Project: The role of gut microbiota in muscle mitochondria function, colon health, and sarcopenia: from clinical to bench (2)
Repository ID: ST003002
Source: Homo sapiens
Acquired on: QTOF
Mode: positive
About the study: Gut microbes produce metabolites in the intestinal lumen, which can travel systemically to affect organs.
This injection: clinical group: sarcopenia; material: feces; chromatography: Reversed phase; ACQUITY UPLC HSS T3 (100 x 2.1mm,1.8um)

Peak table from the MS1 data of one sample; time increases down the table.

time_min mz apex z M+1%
2.76 180.066 4.2e2 - -
2.77 120.081 8.2e2 - -
2.77 210.112 5.8e2 - -
2.77 123.081 3.5e2 - -
2.77 111.044 3.3e2 - -
2.77 85.029 3.1e2 - -
2.77 222.075 2.6e2 - -
2.78 268.118 1.2e3 - -
2.78 149.060 4.5e2 - -
2.78 155.107 4.2e2 - -
2.78 77.039 3.1e2 - -
2.78 251.132 2.8e2 - -
2.78 169.085 9.5e2 - -
2.78 368.215 8.9e2 - -
2.78 156.102 8.6e2 - -
2.78 137.060 8.5e2 - -
2.78 151.075 7.7e2 - -
2.78 216.170 6.7e2 - -
2.78 346.232 5.5e2 - -
2.78 539.242 5.2e2 - -
2.78 331.127 4.5e2 - -
2.78 135.081 2.8e2 - -
2.78 71.050 2.7e2 - -
2.79 517.260 6.1e2 - -
2.79 130.065 3.8e2 - -
2.79 111.080 3.1e2 - -
2.79 155.070 3.1e2 - -
2.80 107.050 2.8e2 - -
2.80 125.060 2.5e2 - -
2.81 95.049 8.4e2 - -
2.81 201.069 7.3e2 - -
2.81 339.141 4.7e2 - -
2.81 345.212 4.2e2 - -
2.82 136.062 1.5e3 - -
2.82 263.139 4.2e2 - -
2.82 318.202 3.8e2 - -
2.83 214.108 9.6e2 - -
2.83 256.190 1.3e3 - -
2.83 221.068 9.1e2 - -
2.83 442.196 6.2e2 - -
2.83 314.175 4.5e2 - -
2.83 442.113 4.4e2 - -
2.84 130.159 1.3e3 - -
2.84 146.060 1.0e3 - -
2.84 157.097 7.8e2 - -
2.84 238.071 6.8e2 - -
2.85 363.162 1.0e3 - -
2.85 331.105 9.7e2 - -
2.85 333.120 9.0e2 - -
2.85 163.039 6.7e2 - -
2.85 302.207 4.3e2 - -
2.86 358.207 7.1e2 - -
2.86 309.142 6.2e2 - -
2.86 253.153 5.4e2 - -
2.86 288.190 3.0e2 - -
2.87 259.940 3.3e2 - -
2.88 212.092 8.8e2 - -
2.88 247.144 6.8e2 - -
2.88 165.054 5.2e2 - -
2.88 499.326 4.8e2 - -
2.88 360.213 3.1e2 - -
2.88 307.176 1.4e3 - -
2.88 244.117 8.7e2 - -
2.88 176.989 2.9e2 - -
2.89 281.099 6.7e2 - -
2.89 506.191 6.6e2 - -
2.89 287.102 4.3e2 - -
2.90 172.989 3.7e2 - -
2.91 470.227 1.2e3 1 35
2.91 291.173 1.1e3 - -
2.91 84.080 4.1e2 - -
2.91 275.103 3.7e2 - -
2.92 197.117 6.7e2 - -
2.92 74.932 3.1e2 - -
2.93 331.165 1.0e3 - -
2.93 256.116 8.4e2 - -
2.93 144.081 7.2e2 - -
2.93 303.134 6.4e2 - -
2.93 171.094 7.3e2 - -
2.93 207.149 6.6e2 - -
2.93 337.186 6.4e2 - -
2.93 217.098 5.4e2 - -
2.93 403.269 4.9e2 - -
2.93 107.967 3.0e2 - -
2.94 263.139 1.0e3 - -
2.95 187.180 5.0e2 - -
2.95 123.081 4.3e2 - -
2.95 259.939 3.2e2 - -
2.95 155.070 2.9e2 - -
2.96 239.127 3.7e2 - -
2.97 266.175 6.6e2 - -
2.97 141.091 5.4e2 - -
2.97 97.065 4.2e2 - -
2.97 107.049 2.9e2 - -
2.97 213.112 8.5e2 - -
2.97 193.084 6.3e2 - -
2.97 181.086 3.5e2 - -
2.97 132.102 3.1e2 - -
2.97 283.116 2.8e2 - -
2.98 185.116 6.1e2 - -
2.98 169.050 4.2e2 - -
2.98 241.106 3.5e2 - -
2.98 71.049 3.2e2 - -
2.99 237.110 6.4e2 - -
2.99 367.187 6.1e2 - -
3.00 174.112 1.1e3 - -
3.00 338.967 3.8e2 - -
3.00 273.181 3.8e2 - -
3.01 195.101 9.8e2 - -
3.01 293.131 4.6e2 - -
3.01 239.089 3.4e2 - -
3.02 111.080 3.6e2 - -
3.02 269.099 3.2e2 - -
3.02 125.059 3.1e2 - -
3.03 95.086 8.0e2 - -
3.03 113.986 5.9e2 - -
3.03 522.197 3.9e2 - -
3.03 283.114 3.5e2 - -
3.03 295.155 3.2e2 - -
3.04 207.079 7.4e2 - -
3.04 183.102 7.3e2 - -
3.04 264.070 5.9e2 - -
3.04 109.065 5.9e2 - -
3.04 179.054 5.4e2 - -
3.04 283.064 4.8e2 - -
3.04 407.135 4.1e2 - -
3.04 305.046 3.6e2 - -
3.04 281.082 3.2e2 - -
3.05 251.090 8.2e2 - -
3.05 126.066 3.1e2 - -
3.05 85.029 2.6e2 - -
3.06 407.188 7.5e2 - -
3.06 402.233 7.5e2 - -
3.06 84.081 3.0e2 - -
3.07 229.097 9.9e2 - -
3.07 212.092 5.1e2 - -
3.07 259.939 3.3e2 - -
3.07 158.096 1.3e3 - -
3.07 339.166 4.5e2 - -
3.08 127.006 1.4e3 - -
3.08 168.033 5.0e2 - -
3.08 284.995 4.7e2 - -
3.08 243.018 4.5e2 - -
3.08 201.993 4.4e2 - -
3.08 187.028 4.3e2 - -
3.08 281.099 2.5e2 - -
3.08 227.090 2.2e2 - -
3.09 275.139 5.1e2 - -
3.09 113.963 3.1e2 - -
3.09 130.065 3.0e2 - -
3.10 279.170 7.0e2 - -
3.10 171.101 6.0e2 - -
3.10 226.109 5.1e2 - -
3.10 311.146 3.4e2 - -
3.10 295.079 3.3e2 - -
3.11 258.134 7.3e2 - -
3.11 77.039 3.3e2 - -
3.12 239.137 4.9e2 - -
3.12 93.070 4.4e2 - -
3.12 181.086 2.9e2 - -
3.12 183.100 1.2e3 - -
3.12 265.105 9.9e2 - -
3.12 227.127 9.9e2 - -
3.12 186.149 6.8e2 - -
3.12 235.096 4.8e2 - -
3.12 107.086 3.8e2 - -
3.12 135.080 2.4e2 - -
3.13 225.111 1.5e3 - -
3.13 99.044 8.5e2 - -
3.13 137.096 4.4e2 - -
3.13 330.239 3.2e2 - -
3.14 387.155 1.2e3 - -
3.14 169.123 4.8e2 - -
3.14 91.055 3.9e2 - -
3.14 441.261 3.6e2 - -
3.14 160.076 3.3e2 - -
3.15 280.154 4.3e2 - -
3.15 191.107 4.1e2 - -
3.15 145.007 3.3e2 - -
3.15 139.075 3.2e2 - -
3.16 215.175 1.4e3 - -
3.16 237.157 5.3e2 - -
3.16 159.150 4.3e2 - -
3.16 123.081 4.0e2 - -
3.17 215.126 6.1e2 - -
3.17 125.026 4.0e2 - -
3.17 185.115 9.3e2 - -
3.17 377.145 5.9e2 - -
3.17 244.097 3.5e2 - -
3.18 86.061 1.3e3 - -
3.18 472.274 9.6e2 - -
3.18 223.094 7.8e2 - -
3.18 158.096 4.6e2 - -
3.18 309.131 4.2e2 - -
3.19 477.230 1.1e3 - -
3.19 342.169 1.1e3 - -
3.19 201.196 6.4e2 - -
3.19 107.049 5.8e2 - -
3.19 266.175 4.0e2 - -
3.19 149.096 3.4e2 - -
